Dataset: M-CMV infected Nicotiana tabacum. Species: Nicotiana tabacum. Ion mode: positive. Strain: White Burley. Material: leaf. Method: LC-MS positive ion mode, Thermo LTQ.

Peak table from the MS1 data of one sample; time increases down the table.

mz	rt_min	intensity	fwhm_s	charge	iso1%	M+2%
413.4	4.04	1.7e4	4	1	43	-
468.5	4.04	1.1e4	3	-	-	-
459.2	4.05	5.2e4	2	1	22	14
481.4	4.05	3.3e4	2	-	-	-
622.1	4.05	1.3e4	2	1	49	-
179.2	4.06	3.0e4	20	-	-	-
523.2	4.06	2.0e4	4	-	-	-
823.3	4.06	2.0e4	3	1	58	-
524.2	4.06	2.0e4	2	-	-	-
441.2	4.06	1.6e4	8	-	-	-
474.6	4.06	1.5e4	4	-	-	-
533.5	4.06	1.3e4	1	-	-	-
454.5	4.06	1.2e4	5	-	-	-
822.7	4.07	1.8e4	4	-	-	-
560.2	4.07	1.6e4	3	1	33	-
523.5	4.07	1.6e4	4	-	-	-
105.2	4.07	4.0e4	4	-	-	-
192.0	4.07	2.8e4	3	-	-	-
286.4	4.07	2.5e4	4	-	-	-
242.2	4.08	1.4e4	4	-	-	-
392.2	4.09	2.5e4	4	-	-	-
303.5	4.09	2.5e4	7	-	-	-
536.3	4.09	1.4e4	3	-	-	-
393.2	4.09	1.4e4	2	-	-	-
404.4	4.10	1.8e4	4	-	-	-
821.2	4.11	5.5e4	3	1	40	-
838.2	4.11	3.6e4	4	-	-	-
843.5	4.11	2.7e4	2	1	32	-
536.1	4.11	1.6e4	4	-	-	-
273.2	4.11	1.4e4	3	-	-	-
462.2	4.11	1.2e4	8	-	-	-
244.2	4.12	2.9e4	2	-	-	-
268.1	4.12	2.8e4	2	-	-	-
837.9	4.12	2.5e4	4	-	-	-
269.2	4.12	1.8e4	2	-	-	-
249.1	4.12	1.5e4	3	-	-	-
245.2	4.12	1.3e4	7	-	-	-
129.0	4.13	2.4e4	46	-	-	-
133.0	4.13	2.4e4	49	-	-	-
298.2	4.13	1.7e4	2	-	-	-
407.2	4.13	1.4e4	4	-	-	-
492.4	4.13	1.3e4	3	-	-	-
115.1	4.14	3.5e4	17	-	-	-
482.5	4.14	1.5e4	10	-	-	-
80.2	4.15	1.5e4	22	-	-	-
470.4	4.15	1.1e4	5	-	-	-
363.2	4.16	1.5e4	2	-	-	-
440.5	4.16	1.4e4	4	-	-	-
500.5	4.16	1.4e4	4	-	-	-
251.2	4.16	1.4e4	2	-	-	-
294.0	4.17	5.5e4	3	-	-	-
548.2	4.17	3.6e4	2	1	38	24
86.3	4.17	3.4e4	3	-	-	-
520.1	4.17	3.4e4	2	-	-	-
299.2	4.17	1.5e4	3	-	-	-
340.1	4.17	1.3e4	2	-	-	-
555.3	4.18	4.1e4	2	-	-	-
553.5	4.18	3.1e4	2	-	-	-
525.5	4.18	1.8e4	3	-	-	-
757.7	4.18	1.7e4	2	-	-	-
428.2	4.18	1.5e4	2	1	42	-
238.2	4.18	1.3e4	2	-	-	-
241.2	4.19	3.5e4	2	-	-	-
554.3	4.19	2.8e4	2	-	-	-
389.3	4.19	2.5e4	2	-	-	-
606.4	4.19	1.4e4	4	-	-	-
593.2	4.19	6.5e4	2	1	38	13
353.3	4.19	2.8e4	2	1	32	-
805.3	4.19	2.0e4	2	1	49	-
641.8	4.19	1.4e4	3	-	-	-
605.9	4.19	1.4e4	3	-	-	-
599.0	4.20	2.4e4	3	-	-	-
821.5	4.20	1.2e4	3	-	-	-
363.2	4.20	1.2e4	2	-	-	-
347.4	4.21	2.4e4	3	-	-	-
599.5	4.21	1.3e4	6	-	-	-
898.8	4.21	1.1e4	2	1	43	-
368.3	4.21	1.1e4	3	-	-	-
200.2	4.21	4.3e4	4	-	-	-
341.5	4.21	3.0e4	3	-	-	-
402.2	4.21	2.8e4	1	-	-	-
408.1	4.21	1.2e4	3	-	-	-
357.2	4.21	1.2e4	3	-	-	-
218.1	4.22	3.4e4	3	-	-	-
240.2	4.22	1.6e4	3	-	-	-
358.1	4.22	1.1e4	2	-	-	-
194.2	4.23	4.6e4	4	-	-	-
405.4	4.23	4.1e4	3	-	-	-
226.2	4.23	3.4e4	4	-	-	-
254.1	4.23	2.5e4	2	-	-	-
356.3	4.23	2.3e4	3	-	-	-
282.1	4.23	1.5e4	3	-	-	-
297.0	4.23	1.3e4	7	-	-	-
495.3	4.23	1.2e4	6	-	-	-
250.2	4.23	4.0e4	2	-	-	-
523.2	4.23	3.0e4	3	1	36	-
255.1	4.23	2.4e4	2	-	-	-
522.2	4.23	2.2e4	3	-	-	-
395.3	4.23	1.7e4	4	-	-	-
316.3	4.23	1.2e4	10	-	-	-
